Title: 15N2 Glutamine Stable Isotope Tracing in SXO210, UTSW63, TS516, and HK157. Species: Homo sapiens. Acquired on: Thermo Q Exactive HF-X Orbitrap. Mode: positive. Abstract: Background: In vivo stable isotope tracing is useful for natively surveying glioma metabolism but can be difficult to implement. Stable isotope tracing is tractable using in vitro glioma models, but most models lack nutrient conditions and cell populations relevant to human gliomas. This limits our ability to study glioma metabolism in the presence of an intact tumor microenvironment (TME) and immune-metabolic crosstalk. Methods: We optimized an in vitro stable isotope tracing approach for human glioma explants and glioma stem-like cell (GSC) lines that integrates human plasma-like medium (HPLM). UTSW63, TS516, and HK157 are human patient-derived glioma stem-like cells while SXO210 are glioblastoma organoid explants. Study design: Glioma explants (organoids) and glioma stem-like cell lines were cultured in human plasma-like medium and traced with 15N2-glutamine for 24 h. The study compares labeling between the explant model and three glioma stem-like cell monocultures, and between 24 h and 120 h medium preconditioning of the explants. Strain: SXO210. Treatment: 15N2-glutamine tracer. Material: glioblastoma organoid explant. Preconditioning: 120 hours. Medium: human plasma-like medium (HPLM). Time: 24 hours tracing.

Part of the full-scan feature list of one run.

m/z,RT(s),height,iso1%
207.154,276,5.6e4,-
159.118,276,5.1e4,-
235.080,276,4.5e4,-
84.081,277,6.3e4,-
430.091,277,5.0e4,-
144.102,277,4.7e4,-
110.060,277,4.3e4,-
235.622,278,2.4e5,-
85.028,278,1.2e5,-
100.039,278,7.4e4,-
131.162,278,6.1e4,-
194.084,278,5.7e4,-
129.066,279,1.7e5,-
212.101,279,1.0e5,-
125.096,279,6.2e4,-
218.138,281,1.5e6,10
188.128,281,5.9e5,12
180.102,281,3.2e5,-
160.097,281,1.2e5,-
634.378,281,1.1e5,41
290.196,281,8.0e4,-
166.107,281,7.7e4,-
184.206,281,6.8e4,-
422.183,281,5.7e4,-
213.094,281,5.2e4,-
241.705,281,5.0e4,-
173.081,281,4.6e4,-
170.117,282,1.0e6,8
210.110,282,4.2e5,-
142.122,282,2.9e5,-
114.071,282,2.5e5,-
124.112,282,1.5e5,-
114.060,282,1.3e5,-
172.133,282,8.6e4,-
153.091,282,8.3e4,-
334.337,282,4.7e4,-
296.103,282,4.3e4,-
114.089,283,5.7e5,-
136.048,283,4.8e5,-
311.159,283,2.2e5,-
114.073,283,2.1e5,-
301.186,283,2.0e5,-
114.074,283,1.9e5,-
372.100,283,1.1e5,-
226.083,283,8.4e4,-
178.986,283,6.7e4,-
126.055,283,5.8e4,-
388.253,283,4.6e4,-
206.067,283,4.4e4,-
234.133,284,3.0e5,-
107.085,284,1.2e5,-
403.178,284,1.1e5,-
145.133,284,9.9e4,-
228.122,284,6.3e4,-
421.175,284,5.7e4,-
126.091,284,5.6e4,-
193.123,284,4.8e4,-
152.022,285,2.5e5,-
217.014,285,6.3e4,-
85.065,285,5.8e4,-
194.119,285,5.8e4,-
121.065,285,5.2e4,-
234.159,285,4.8e4,-
86.060,286,1.7e6,-
325.153,286,2.8e5,-
284.609,286,2.1e5,40
109.076,286,1.1e5,-
146.071,286,8.8e4,-
210.073,286,7.9e4,-
249.149,286,7.5e4,-
113.746,286,5.8e4,-
122.096,286,5.3e4,-
271.166,286,4.4e4,-
469.233,288,1.4e6,23
235.121,288,1.1e6,-
104.071,288,7.8e5,-
186.123,288,6.1e5,-
188.091,288,4.7e5,-
210.133,288,2.4e5,-
225.204,288,2.0e5,-
118.110,288,8.2e4,-
789.617,288,5.5e4,-
212.038,288,5.2e4,-
112.087,289,1.3e6,-
93.045,289,2.7e5,-
212.100,289,1.3e5,-
716.395,289,1.1e5,-
314.087,289,1.0e5,-
134.071,289,7.1e4,-
214.099,289,6.4e4,-
231.043,289,5.3e4,-
250.145,290,2.2e5,-
310.146,290,1.5e5,-
210.114,290,1.0e5,-
112.896,290,6.9e4,-
300.201,290,5.1e4,-
226.143,290,4.9e4,-
585.325,291,1.1e5,31
83.061,291,7.7e4,-
278.159,291,7.1e4,-
166.072,291,5.4e4,-
840.572,291,5.2e4,-
126.066,291,5.2e4,-
94.065,291,5.1e4,-
74.096,292,1.6e6,-
625.318,292,9.1e5,34
620.363,292,7.4e5,34
641.292,292,5.5e5,35
397.221,292,1.2e5,-
98.060,292,5.1e4,-
70.065,292,4.9e4,-
80.948,293,8.9e4,-
118.089,293,5.5e4,-
118.111,293,5.1e4,-
118.065,293,4.9e4,-
212.098,295,1.7e5,-
150.115,295,8.1e4,-
188.092,295,7.8e4,-
622.369,296,5.7e4,-
567.315,297,1.0e5,-
212.101,297,9.1e4,-
603.335,297,7.0e4,-
118.089,297,6.8e4,-
426.341,297,4.7e4,-
250.051,298,7.7e5,-
423.181,298,5.1e4,-
171.149,299,1.6e6,-
114.091,299,7.6e5,-
102.066,299,1.8e5,-
121.072,299,1.7e5,-
415.231,299,1.3e5,-
305.014,299,7.3e4,-
403.182,302,5.0e4,-
422.237,303,1.0e5,-
146.117,304,5.0e5,-
155.154,304,1.1e5,-
159.113,304,9.5e4,-
118.065,304,8.1e4,-
112.051,304,5.7e4,-
239.095,305,1.6e5,-
246.206,305,1.4e5,-
419.314,305,1.1e5,-
371.100,306,5.2e5,-
136.022,306,2.5e5,-
295.102,306,2.4e5,-
119.126,306,1.3e5,-
160.025,307,3.8e5,-
136.625,307,3.3e5,-
212.957,307,3.0e5,-
430.089,307,2.2e5,-
223.063,307,2.0e5,-
162.076,307,1.9e5,-
335.005,307,1.5e5,-
123.079,307,1.2e5,-
311.039,308,1.6e6,17
178.072,308,4.2e5,-
119.035,308,3.8e5,-
154.072,308,3.1e5,-
152.047,308,2.5e5,-
125.090,308,2.2e5,-
300.469,308,1.8e5,-
77.858,308,1.3e5,-
116.107,308,1.3e5,-
172.152,308,1.1e5,-
76.039,308,1.1e5,-
134.117,310,1.5e6,-
196.983,310,1.5e6,-
181.009,310,1.3e6,-
234.077,310,1.1e6,-
225.204,310,7.2e5,-
202.991,310,2.6e5,-
627.276,310,2.3e5,-
240.109,310,2.1e5,-
175.999,310,1.9e5,-
77.801,310,1.7e5,-
322.077,310,1.3e5,-
355.003,310,1.2e5,-
200.054,311,1.3e6,-
110.035,311,5.8e5,-
117.102,311,2.9e5,-
126.103,311,2.4e5,-
213.123,311,2.3e5,-
196.094,311,2.3e5,-
296.063,311,2.3e5,-
310.176,311,1.5e5,-
297.082,311,1.3e5,-
431.084,311,1.3e5,-
137.054,312,7.2e5,-
606.347,312,5.7e5,30
225.207,312,5.1e5,-
611.302,312,4.4e5,-
162.112,312,2.7e5,-
218.965,312,2.5e5,-
94.040,312,2.1e5,-
307.150,312,1.7e5,-
161.128,312,1.6e5,-
355.069,312,1.6e5,-
369.121,312,1.4e5,-
193.002,312,1.3e5,-
195.098,312,9.8e4,-
137.034,313,8.4e5,-
209.101,313,8.3e5,-
85.028,313,5.8e5,-
231.083,313,4.2e5,-
172.116,313,3.1e5,-
157.170,313,2.1e5,-
388.226,313,1.6e5,-
454.241,313,1.6e5,-
354.284,313,1.5e5,-
502.372,313,1.4e5,-
131.081,313,1.2e5,-
241.154,314,8.3e5,-
226.128,314,2.7e5,-
158.991,314,1.4e5,-
383.216,314,9.3e4,-
239.095,315,1.9e5,-
89.079,315,6.7e4,-
262.201,316,1.7e5,-
208.169,316,1.2e5,-
227.625,316,9.9e4,-
169.133,316,6.7e4,-
244.190,318,1.6e5,-
265.139,318,1.2e5,-
209.041,318,1.2e5,-
242.157,318,1.1e5,-
213.107,318,1.0e5,-
155.081,318,9.4e4,-
231.022,318,9.4e4,-
229.154,319,2.9e5,-
87.055,319,1.1e5,-
89.071,319,1.1e5,-
333.334,319,1.0e5,-
206.066,319,9.6e4,-
143.081,319,7.8e4,-
212.039,319,6.2e4,-
148.097,320,1.6e6,-
250.180,320,2.4e5,20
120.102,320,1.9e5,-
300.779,320,1.7e5,-
244.117,320,1.1e5,-
179.126,320,6.6e4,-
193.133,320,6.4e4,-
112.076,320,5.8e4,-
313.175,320,5.4e4,-
322.909,320,4.8e4,-
228.232,320,4.3e4,-
246.133,321,8.2e4,-
154.044,321,7.1e4,-
172.133,321,6.3e4,-
81.070,321,5.9e4,-
138.066,321,5.9e4,-
109.076,322,9.4e4,-
414.320,322,9.2e4,-
182.190,322,9.2e4,-
87.100,322,5.5e4,-
112.087,323,1.5e6,4
300.277,323,3.5e5,-
125.107,323,1.6e5,-
80.049,323,8.7e4,-
234.133,323,6.7e4,-
194.084,323,5.3e4,-
212.164,323,4.5e4,-
122.081,325,7.7e5,-
212.100,325,1.9e5,-
222.148,325,1.7e5,14
76.039,325,8.4e4,-
235.080,325,6.5e4,-
154.061,325,6.5e4,-
150.116,325,5.2e4,-
304.899,325,4.5e4,-
592.331,326,2.8e5,33
146.081,326,2.1e5,-
88.051,326,1.3e5,-
597.286,326,1.2e5,52
156.102,326,1.0e5,-
113.047,326,9.5e4,-
613.260,326,9.5e4,-
128.071,326,8.4e4,-
174.112,326,7.1e4,-
96.922,326,6.7e4,-
202.143,326,6.4e4,-
203.183,326,4.8e4,-
102.091,327,1.0e6,-
178.122,327,6.9e5,-
164.092,327,6.7e5,6
146.980,327,2.8e5,-
125.090,327,7.9e4,-
397.305,327,7.5e4,-
162.058,327,5.4e4,-
212.037,327,5.3e4,-
539.283,327,4.4e4,-
199.156,328,4.5e5,29
144.102,328,1.7e5,-
104.016,328,7.1e4,-
128.107,328,5.1e4,-
336.193,328,4.9e4,-
160.901,329,3.0e5,-
236.164,329,9.6e4,-
139.098,329,7.2e4,-
212.032,329,6.5e4,-
572.435,329,5.0e4,-
184.920,329,4.5e4,-
171.149,330,1.5e6,-
128.953,330,4.2e5,-
194.117,330,8.5e4,-
348.237,330,6.7e4,-
302.195,330,6.4e4,-
164.109,330,6.3e4,-
244.932,330,6.2e4,-
320.874,330,5.4e4,-
233.915,330,4.8e4,-
260.906,330,4.7e4,-
102.091,332,1.3e6,-
274.164,332,9.5e4,-
150.077,332,8.0e4,-
185.165,332,8.0e4,-
326.279,332,5.9e4,-
212.103,332,5.1e4,-
438.377,332,4.9e4,-
112.087,333,1.5e6,-
134.081,333,7.0e5,-
127.073,333,3.4e5,-
129.066,333,3.1e5,-
76.076,333,1.7e5,-
120.105,333,1.2e5,-
180.138,333,5.0e4,-
127.050,333,4.6e4,-
146.118,334,1.2e6,-
112.050,334,7.3e5,-
144.982,336,7.1e5,-
166.091,336,1.0e5,-
113.107,336,7.0e4,-
70.065,336,4.5e4,-
266.174,336,4.3e4,-
129.102,336,4.3e4,-
144.927,337,5.2e5,-
91.054,337,3.9e5,-
106.086,337,3.3e5,-
271.143,337,1.2e5,-
134.027,337,1.0e5,-
103.054,339,1.1e6,-
262.164,339,8.7e5,-
87.044,339,8.1e5,-
104.107,339,7.5e5,-
210.050,339,3.8e5,-
170.129,339,3.2e5,-
121.078,339,1.8e5,-
102.128,339,1.4e5,-
97.076,339,9.9e4,-
167.083,340,3.6e5,-
158.154,340,3.3e5,-
104.992,340,2.0e5,-
107.049,340,1.2e5,-
88.022,340,1.0e5,-
578.315,340,8.0e4,-
225.208,343,6.7e5,-
447.116,343,4.0e5,-
464.142,343,3.6e5,-
120.093,343,2.7e5,-
144.102,344,1.2e6,-
445.119,344,9.9e5,-
204.107,344,8.2e5,-
204.110,344,8.0e5,-
456.124,344,3.7e5,-
198.160,344,2.0e5,-
90.055,344,1.9e5,-
463.146,346,4.4e5,-
133.099,346,3.8e5,-
77.858,346,2.8e5,-
385.152,346,2.1e5,-
225.207,347,1.1e6,-
257.147,347,9.0e5,-
145.049,347,8.4e5,-
205.120,348,1.2e6,-
304.299,348,8.4e5,-
559.149,348,8.0e5,-
332.096,348,6.8e5,-
329.025,348,5.3e5,-
226.105,348,4.2e5,-
203.358,348,3.9e5,-
138.043,348,3.4e5,-
118.120,349,1.4e6,-
118.098,349,9.8e5,-
118.146,349,9.1e5,-
176.139,349,7.1e5,-
313.051,349,6.0e5,-
300.470,349,3.2e5,-
77.802,349,2.4e5,-
214.090,349,2.2e5,-
77.847,349,2.2e5,-
235.201,350,9.9e5,-
204.179,351,5.9e5,-
309.041,351,5.2e5,-
328.135,351,4.2e5,-
292.072,352,6.1e5,-
270.091,352,6.1e5,-
402.178,352,3.8e5,-
221.084,352,3.4e5,-
161.133,352,2.8e5,-
199.180,352,2.7e5,-
